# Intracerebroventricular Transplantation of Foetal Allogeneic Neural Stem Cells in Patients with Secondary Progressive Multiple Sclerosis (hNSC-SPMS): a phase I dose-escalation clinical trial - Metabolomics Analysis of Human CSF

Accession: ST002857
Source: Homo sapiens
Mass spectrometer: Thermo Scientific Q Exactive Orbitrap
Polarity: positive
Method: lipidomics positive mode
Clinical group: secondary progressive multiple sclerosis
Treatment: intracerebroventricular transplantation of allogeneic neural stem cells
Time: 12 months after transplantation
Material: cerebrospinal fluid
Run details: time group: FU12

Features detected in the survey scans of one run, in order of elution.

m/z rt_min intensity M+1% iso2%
349.183 0.30 5.4e5 - -
470.912 0.30 5.3e5 - -
238.881 0.30 5.2e5 - -
207.111 0.30 5.2e5 - -
722.798 0.30 5.1e5 - -
610.875 0.30 4.9e5 - -
784.750 0.30 4.6e5 - -
486.113 0.30 4.4e5 - -
864.756 0.30 4.4e5 - -
164.948 0.30 4.3e5 - -
828.845 0.30 4.0e5 - -
376.819 0.30 4.0e5 - -
175.058 0.30 4.0e5 - -
458.848 0.30 3.8e5 - -
750.836 0.30 3.8e5 - -
388.909 0.30 3.8e5 - -
173.042 0.30 3.7e5 - -
888.800 0.30 3.6e5 - -
149.019 0.30 3.4e5 - -
808.795 0.30 3.2e5 - -
136.048 0.32 3.6e6 - -
548.922 0.32 2.9e6 10 63
299.009 0.32 2.6e6 8 -
326.957 0.32 2.0e6 - -
202.943 0.32 1.8e6 - -
690.880 0.32 1.1e6 - -
688.883 0.32 1.1e6 - -
225.035 0.32 8.9e5 - -
770.886 0.32 7.7e5 - -
772.883 0.32 7.6e5 - -
184.095 0.32 6.8e5 - -
328.954 0.32 6.7e5 - -
140.068 0.32 6.1e5 - -
400.864 0.32 6.0e5 - -
204.941 0.32 5.8e5 - -
260.902 0.32 5.7e5 - -
342.905 0.32 5.6e5 - -
402.861 0.32 5.6e5 - -
302.829 0.32 5.2e5 - -
284.947 0.32 5.0e5 - -
852.890 0.32 5.0e5 - -
304.826 0.32 5.0e5 - -
180.896 0.32 4.8e5 - -
482.893 0.32 4.7e5 - -
560.132 0.32 4.6e5 - -
262.899 0.32 4.3e5 - -
526.791 0.32 4.1e5 - -
608.794 0.32 3.8e5 - -
344.902 0.32 3.8e5 - -
692.878 0.32 3.7e5 - -
506.958 0.32 3.4e5 - -
444.788 0.32 3.4e5 - -
176.066 0.32 3.3e5 - -
490.963 0.34 8.5e6 11 31
408.960 0.34 7.8e6 10 31
260.928 0.34 2.8e6 - -
630.925 0.34 2.2e6 - -
226.141 0.34 1.6e6 - -
284.993 0.34 1.6e6 - -
712.928 0.34 1.6e6 17 56
355.046 0.34 1.5e6 - -
632.922 0.34 1.4e6 12 17
794.930 0.34 1.1e6 - -
262.925 0.34 1.1e6 - -
424.908 0.34 8.4e5 - -
322.036 0.34 8.3e5 - -
531.003 0.34 8.2e5 - -
194.115 0.34 7.7e5 - -
250.178 0.34 7.4e5 - -
240.033 0.34 6.6e5 - -
876.933 0.34 6.4e5 - -
796.928 0.34 6.1e5 - -
219.083 0.34 5.9e5 - -
448.999 0.34 5.6e5 - -
426.905 0.34 5.4e5 - -
550.836 0.34 5.4e5 - -
613.006 0.34 4.7e5 - -
854.887 0.34 4.7e5 - -
712.844 0.34 4.3e5 - -
437.050 0.34 4.2e5 - -
545.018 0.34 4.0e5 - -
463.015 0.34 3.9e5 - -
878.932 0.34 3.8e5 - -
176.041 0.34 3.7e5 - -
484.890 0.34 3.5e5 - -
268.998 0.36 8.4e7 7 1
433.004 0.36 2.6e7 11 2
515.008 0.36 2.1e7 13 3
351.001 0.36 9.4e6 9 2
597.010 0.36 9.1e6 14 -
679.013 0.36 5.3e6 16 5
572.966 0.36 5.3e6 13 31
654.969 0.36 3.2e6 15 32
761.016 0.36 2.7e6 18 -
736.972 0.36 2.1e6 17 32
313.025 0.36 2.0e6 9 -
596.927 0.36 2.0e6 14 30
843.019 0.36 1.6e6 20 -
678.930 0.36 1.5e6 15 34
390.994 0.36 1.4e6 - -
